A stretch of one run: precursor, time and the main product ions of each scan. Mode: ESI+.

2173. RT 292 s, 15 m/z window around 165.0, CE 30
72.9377; 17.2 | 81.0704; 15.7 | 84.9602; 16.9 | 89.0714; 15.2 | 90.9481; 25.8 | 95.0495; 12.7 | 104.9636; 28.3 | 105.0701; 15.0 | 109.0650; 23.7 | 122.9740; 27.1 | 123.0804; 14.6 | 132.9586; 27.1 | 133.0283; 13.2 | 150.9688; 13.3 | 161.0595; 51.4 | 161.0959; 12.9 | 163.0388; 100.0 | 163.1115; 15.1

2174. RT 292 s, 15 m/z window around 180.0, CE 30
51.9408; 14.6 | 79.0217; 13.4 | 81.0704; 16.3 | 95.0860; 18.6 | 105.0337; 21.4 | 119.9511; 15.7 | 121.1012; 13.3 | 123.0805; 15.5 | 132.9587; 25.9 | 134.9560; 17.7 | 149.0232; 100.0 | 150.9510; 27.8 | 152.9666; 16.5 | 159.0131; 20.2 | 163.0388; 50.5 | 163.9771; 19.0 | 168.9613; 16.6 | 177.9564; 14.0

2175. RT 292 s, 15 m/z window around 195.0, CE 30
57.0706; 33.4 | 67.0549; 15.4 | 69.0705; 17.4 | 74.0970; 35.2 | 81.0704; 20.6 | 89.0601; 17.3 | 95.0496; 15.8 | 95.0858; 22.6 | 107.0858; 18.7 | 109.1014; 19.0 | 121.1013; 17.0 | 135.0439; 28.2 | 139.1117; 18.2 | 162.9688; 19.5 | 191.0853; 100.0 | 192.0886; 17.2 | 194.1174; 37.6 | 195.1743; 21.0

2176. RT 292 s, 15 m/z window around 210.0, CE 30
57.0706; 11.6 | 65.0392; 2.2 | 69.0705; 2.1 | 81.0704; 2.3 | 95.0860; 2.6 | 121.0284; 6.8 | 141.0003; 3.2 | 149.0233; 100.0 | 150.0266; 8.8 | 158.0269; 2.1

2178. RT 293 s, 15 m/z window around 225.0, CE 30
57.0706; 33.9 | 58.0659; 23.2 | 69.0705; 26.5 | 79.0549; 25.7 | 81.0705; 38.4 | 90.9772; 82.3 | 93.0703; 53.7 | 95.0496; 34.5 | 95.0859; 37.6 | 109.1015; 19.1 | 121.0650; 22.0 | 141.0004; 28.0 | 165.0545; 40.8 | 192.9621; 18.8 | 219.0465; 23.3 | 222.1122; 23.4 | 224.1280; 100.0 | 225.0426; 62.5

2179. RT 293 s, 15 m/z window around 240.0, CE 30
57.0707; 30.1 | 58.0659; 69.9 | 67.0549; 10.5 | 69.0705; 9.9 | 81.0704; 25.6 | 83.0861; 9.8 | 89.0602; 9.6 | 93.0371; 13.0 | 95.0859; 21.4 | 109.1013; 10.5 | 121.1014; 10.6 | 123.1169; 22.9 | 226.8934; 30.1 | 233.1534; 17.2 | 235.1688; 25.5 | 237.0792; 12.6 | 239.0700; 100.0 | 240.0734; 17.2

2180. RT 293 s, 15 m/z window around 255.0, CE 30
51.9407; 20.8 | 55.0551; 17.0 | 57.0707; 43.0 | 67.0549; 25.0 | 69.0706; 33.9 | 81.0704; 47.4 | 83.0861; 27.2 | 93.0370; 19.3 | 93.0704; 16.0 | 95.0859; 54.4 | 109.1013; 32.0 | 113.0211; 100.0 | 121.1012; 20.2 | 129.0181; 16.2 | 209.1167; 17.6 | 218.8681; 24.6 | 249.1844; 15.7 | 251.1615; 49.2

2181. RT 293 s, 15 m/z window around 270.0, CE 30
51.9408; 49.9 | 55.0551; 33.7 | 57.0707; 100.0 | 67.0548; 37.2 | 69.0705; 57.3 | 71.0861; 55.3 | 81.0704; 67.5 | 83.0860; 51.1 | 88.0763; 42.7 | 93.0372; 43.6 | 93.0703; 32.7 | 95.0860; 83.7 | 97.1018; 34.9 | 107.0491; 33.3 | 107.0858; 34.8 | 109.1014; 66.9 | 218.8684; 97.8 | 236.8790; 33.8

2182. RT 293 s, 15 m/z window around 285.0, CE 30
55.0550; 12.5 | 57.0707; 27.5 | 67.0550; 18.2 | 69.0706; 22.4 | 71.0862; 11.1 | 81.0704; 27.6 | 83.0860; 17.6 | 93.0371; 11.9 | 95.0859; 32.7 | 97.1016; 12.6 | 109.1014; 22.4 | 121.1012; 12.2 | 135.1163; 10.6 | 149.0233; 100.0 | 218.8684; 17.1 | 220.8841; 10.7 | 251.0699; 11.8 | 283.2625; 22.5

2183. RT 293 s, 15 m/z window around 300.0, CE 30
55.0549; 33.3 | 57.0707; 100.0 | 58.0657; 42.0 | 67.0550; 57.6 | 69.0706; 56.6 | 71.0861; 44.2 | 81.0703; 77.3 | 83.0859; 40.0 | 91.0545; 91.6 | 93.0372; 48.3 | 95.0859; 61.9 | 109.1015; 51.0 | 121.1010; 35.7 | 218.8684; 72.6 | 279.2316; 69.0 | 293.2083; 65.2 | 299.0606; 92.2 | 300.0625; 39.4

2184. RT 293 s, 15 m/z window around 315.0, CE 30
57.0706; 45.8 | 67.0550; 22.4 | 69.0706; 23.5 | 75.0267; 17.9 | 77.0425; 23.5 | 81.0703; 23.6 | 91.0589; 21.7 | 93.0371; 67.1 | 95.0859; 30.5 | 109.1014; 27.8 | 153.0547; 17.9 | 187.1120; 32.5 | 209.1170; 100.0 | 237.1119; 89.1 | 255.1225; 38.6 | 309.2047; 20.6 | 311.1833; 28.3 | 315.1935; 46.7

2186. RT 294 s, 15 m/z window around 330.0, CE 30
55.0551; 3.6 | 57.0706; 5.0 | 67.0549; 3.8 | 69.0706; 4.4 | 75.0267; 25.7 | 81.0704; 5.5 | 83.0860; 4.3 | 93.0371; 100.0 | 94.0361; 4.8 | 95.0165; 6.5 | 95.0339; 3.7 | 95.0860; 5.4 | 97.1017; 3.6 | 98.9846; 5.3 | 109.1015; 5.0 | 163.0391; 7.1 | 325.2920; 36.4 | 326.2949; 8.2

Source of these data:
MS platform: Thermo Q Exactive Orbitrap
Material: small molecule standard mixes
Run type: standard
Method: positive ion mode, C18 reversed phase
This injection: sample source: standards (STD); chromatography: Reversed phase; Thermo Hypersil GOLD aQ C18 (100 x 2.1mm,1.9um); pulldowngroup: standards
Data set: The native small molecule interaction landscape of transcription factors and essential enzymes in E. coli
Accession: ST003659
